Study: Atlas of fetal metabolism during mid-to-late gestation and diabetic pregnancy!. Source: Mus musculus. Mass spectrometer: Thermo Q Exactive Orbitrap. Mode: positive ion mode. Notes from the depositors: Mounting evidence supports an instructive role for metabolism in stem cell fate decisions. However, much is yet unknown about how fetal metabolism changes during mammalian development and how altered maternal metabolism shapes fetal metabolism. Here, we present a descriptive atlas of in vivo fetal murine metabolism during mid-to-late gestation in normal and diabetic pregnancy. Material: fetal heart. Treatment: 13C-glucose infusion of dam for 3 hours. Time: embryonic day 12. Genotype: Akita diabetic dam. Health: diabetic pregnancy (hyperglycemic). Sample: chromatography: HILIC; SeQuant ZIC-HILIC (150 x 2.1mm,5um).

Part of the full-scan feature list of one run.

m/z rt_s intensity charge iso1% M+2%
161.0917 783 5.4e3 - - -
212.0577 787 5.4e4 - - -
175.1336 787 3.8e4 - - -
212.1145 787 2.8e4 - - -
178.9856 787 1.0e4 - - -
353.2054 787 7.7e3 - - -
331.0009 787 7.7e3 - - -
222.1116 787 6.9e3 - - -
174.1484 787 6.9e3 - - -
237.1225 787 6.1e3 - - -
315.1481 787 5.2e3 - - -
175.1467 790 3.7e4 - - -
244.9320 790 8.2e3 - - -
415.2094 790 5.7e3 - - -
183.1375 790 5.5e3 - - -
164.0664 793 1.3e5 - - -
175.0957 793 2.9e4 - - -
212.0744 793 2.8e4 - - -
212.0640 793 2.8e4 - - -
166.0639 793 2.1e4 - - -
336.9136 793 1.2e4 - - -
150.0757 793 8.1e3 - - -
181.1215 793 5.9e3 - - -
421.3202 793 5.7e3 - - -
306.1800 793 5.4e3 - - -
137.0706 797 1.7e5 1 8 -
175.0586 797 3.0e4 - - -
159.1236 797 7.5e3 - - -
184.9655 797 6.9e3 - - -
194.9968 797 5.6e3 - - -
156.9802 797 5.3e3 - - -
255.0966 800 1.6e4 - - -
320.2167 804 1.5e5 - - -
326.2368 804 6.1e4 1 8 -
321.2201 804 5.5e4 - - -
323.2267 804 2.3e4 1 24 -
325.2333 804 7.6e3 - - -
118.1203 804 6.5e3 - - -
200.9673 804 6.3e3 - - -
171.1200 804 5.8e3 - - -
183.9742 804 5.1e3 - - -
91.0541 804 5.1e3 - - -
208.1540 804 4.9e3 - - -
340.1954 804 4.6e3 - - -
322.2234 807 3.2e4 - - -
212.1317 807 3.0e4 - - -
158.9215 807 6.8e3 - - -
342.2004 807 5.3e3 - - -
104.0591 807 5.0e3 - - -
154.0858 807 4.9e3 - - -
316.2833 807 4.7e3 - - -
266.9137 810 6.6e3 - - -
272.2574 810 5.0e3 - - -
123.0069 810 5.0e3 - - -
157.0797 810 4.4e3 - - -
142.9477 814 5.5e4 - - -
211.1161 814 2.2e4 - - -
144.1127 814 1.3e4 - - -
201.9723 814 1.1e4 - - -
189.1423 814 9.4e3 - - -
222.9203 814 8.6e3 - - -
233.0979 814 7.8e3 - - -
180.9035 814 5.5e3 - - -
137.0245 814 4.1e3 - - -
190.1312 817 2.0e4 - - -
223.9535 817 1.2e4 - - -
400.2213 817 1.0e4 - - -
208.9340 817 6.4e3 - - -
331.0009 817 5.3e3 - - -
188.0265 821 4.9e3 - - -
212.0590 824 6.6e4 - - -
242.9985 824 8.8e3 - - -
100.0395 824 5.1e3 - - -
123.1167 828 4.8e3 - - -
212.1342 831 9.3e3 - - -
240.9972 831 4.1e3 - - -
284.8690 835 6.4e4 - - -
212.1307 835 4.8e4 - - -
325.8953 835 2.1e4 - - -
469.0188 835 1.7e4 - - -
366.9091 835 1.1e4 - - -
278.8609 835 9.2e3 - - -
344.9271 835 8.1e3 - - -
320.9273 835 7.8e3 - - -
347.8771 835 7.4e3 - - -
382.8863 835 6.5e3 - - -
246.2420 835 4.8e3 - - -
227.1380 835 4.7e3 - - -
124.0037 835 4.5e3 - - -
108.0808 835 4.3e3 - - -
262.8871 838 1.2e5 - - -
274.9582 838 1.1e5 - - -
279.9136 838 6.3e4 - - -
306.8508 838 2.2e4 - - -
360.9046 838 1.5e4 - - -
473.9741 838 1.3e4 - - -
495.9557 838 8.8e3 - - -
300.8428 838 8.2e3 - - -
514.8568 838 7.5e3 - - -
328.8324 838 7.1e3 - - -
92.0708 838 6.9e3 - - -
325.8828 838 5.7e3 - - -
259.9363 838 5.5e3 - - -
104.0426 838 5.3e3 - - -
216.1950 838 4.8e3 - - -
179.1060 838 4.2e3 - - -
251.1266 838 3.8e3 - - -
316.9268 842 5.4e3 - - -
261.1586 842 4.3e3 - - -
170.1283 842 4.3e3 - - -
212.1748 845 6.1e4 - - -
104.0824 845 5.1e3 - - -
225.1222 849 6.1e3 - - -
227.1995 849 4.2e3 - - -
249.1953 849 4.2e3 - - -
254.0628 849 4.0e3 - - -
212.1373 852 2.2e4 - - -
212.0747 852 1.9e4 - - -
212.0482 852 1.1e4 - - -
270.1801 852 7.4e3 - - -
118.0509 852 5.8e3 - - -
212.1781 856 4.5e4 - - -
212.1142 856 1.8e4 - - -
201.1119 856 7.9e3 - - -
337.8976 859 1.9e5 - - -
354.9241 859 1.4e5 - - -
342.8531 859 6.1e4 - - -
359.8795 859 6.0e4 - - -
364.8349 859 5.1e4 - - -
386.8164 859 2.1e4 - - -
400.8938 859 1.7e4 - - -
405.8489 859 1.1e4 - - -
548.9847 859 7.7e3 - - -
408.7985 859 7.3e3 - - -
396.8926 859 7.2e3 - - -
553.9402 859 7.1e3 - - -
189.1479 859 7.0e3 - - -
193.1429 859 5.1e3 - - -
182.1170 859 4.7e3 - - -
81.0174 859 4.4e3 - - -
416.8707 863 7.5e3 - - -
468.8568 863 6.8e3 - - -
245.1487 863 5.1e3 - - -
137.0805 863 4.9e3 - - -
232.1899 866 4.8e3 - - -
132.0765 870 4.2e3 - - -
212.0608 873 6.2e4 - - -
297.2888 873 5.1e3 - - -
138.0658 873 4.6e3 - - -
204.1591 876 5.1e3 - - -
239.9314 880 1.1e4 - - -
316.1605 880 5.2e3 - - -
188.0264 880 4.7e3 - - -
406.2211 880 3.7e3 - - -
223.9857 883 4.5e3 - - -
174.0756 883 4.4e3 - - -
144.0425 883 4.3e3 - - -
161.0916 883 4.2e3 - - -
94.0654 883 3.8e3 - - -
251.0535 887 6.4e3 - - -
200.9674 887 5.8e3 - - -
186.1848 887 4.3e3 - - -
102.0130 887 3.8e3 - - -
434.8903 890 2.8e4 - - -
417.8638 890 1.4e4 - - -
439.8458 890 1.2e4 - - -
220.9244 890 8.5e3 - - -
316.2833 890 4.4e3 - - -
121.9729 890 4.1e3 - - -
212.0572 893 3.1e4 - - -
497.8860 893 8.9e3 - - -
115.0946 893 6.2e3 - - -
444.8007 893 5.9e3 - - -
78.9561 893 5.6e3 - - -
227.1995 893 5.0e3 - - -
178.9025 893 4.5e3 - - -
194.0977 893 4.5e3 - - -
170.1283 893 4.0e3 - - -
81.0174 897 5.7e3 - - -
135.0801 897 4.8e3 - - -
244.9018 897 4.7e3 - - -
399.1428 900 5.8e3 - - -
362.0216 900 5.2e3 - - -
220.1321 900 5.2e3 - - -
213.1229 900 5.1e3 - - -
536.1633 900 4.3e3 - - -
213.1115 900 3.6e3 - - -
198.0069 904 5.3e3 - - -
154.0858 904 5.2e3 - - -
395.9968 904 4.7e3 - - -
280.9826 904 4.5e3 - - -
108.0808 904 4.0e3 - - -
212.1752 907 5.1e4 - - -
340.0279 907 8.9e3 - - -
104.0592 907 4.6e3 - - -
104.0987 907 4.4e3 - - -
212.0119 910 6.5e4 - - -
212.1240 910 2.0e4 - - -
209.0684 910 2.0e4 - - -
239.1481 910 6.3e3 - - -
